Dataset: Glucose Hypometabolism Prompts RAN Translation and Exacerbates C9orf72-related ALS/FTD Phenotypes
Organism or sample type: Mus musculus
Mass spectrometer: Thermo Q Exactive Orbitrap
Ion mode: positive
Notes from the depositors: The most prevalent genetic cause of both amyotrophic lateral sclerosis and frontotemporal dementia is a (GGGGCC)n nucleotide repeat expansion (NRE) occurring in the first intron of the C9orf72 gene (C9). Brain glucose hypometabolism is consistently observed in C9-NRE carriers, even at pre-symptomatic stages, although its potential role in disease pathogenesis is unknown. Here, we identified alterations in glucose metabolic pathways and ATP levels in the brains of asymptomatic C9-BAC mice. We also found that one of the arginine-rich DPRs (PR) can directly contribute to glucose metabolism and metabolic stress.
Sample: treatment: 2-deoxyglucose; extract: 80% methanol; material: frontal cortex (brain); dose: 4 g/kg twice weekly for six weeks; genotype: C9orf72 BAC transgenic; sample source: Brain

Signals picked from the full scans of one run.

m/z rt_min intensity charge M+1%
294.205 15.53 4.5e4 - -
130.589 15.55 1.6e5 - -
157.108 15.55 4.5e4 - -
508.044 15.55 4.3e4 - -
158.092 15.57 4.2e5 1 7
130.097 15.57 3.6e5 - -
386.205 15.57 2.2e5 1 16
486.062 15.57 1.1e5 - -
70.065 15.57 5.2e4 - -
197.100 15.59 3.4e5 - -
260.171 15.59 3.1e5 1 11
175.110 15.61 5.0e5 - -
175.111 15.61 4.8e5 - -
175.108 15.61 1.6e5 - -
175.131 15.61 8.5e4 - -
199.038 15.61 5.8e4 - -
123.091 15.61 4.5e4 - -
81.045 15.63 4.7e5 - -
158.117 15.63 1.2e5 - -
219.082 15.63 9.1e4 - -
175.101 15.63 6.6e4 - -
177.119 15.65 4.9e4 - -
164.136 15.67 5.0e5 - -
107.070 15.67 2.4e5 - -
124.112 15.67 6.0e4 - -
170.081 15.67 4.8e4 - -
188.128 15.67 4.3e4 - -
253.095 15.67 4.0e4 - -
113.071 15.71 1.1e5 - -
169.097 15.71 6.3e4 - -
161.071 15.71 4.8e4 - -
340.018 15.73 3.3e5 - -
322.992 15.73 7.4e4 - -
344.973 15.73 6.2e4 - -
213.159 15.73 5.0e4 - -
134.071 15.76 5.0e4 - -
140.070 15.78 5.8e4 - -
189.134 15.82 2.4e5 1 7
89.059 15.84 7.4e4 - -
160.096 15.84 5.8e4 - -
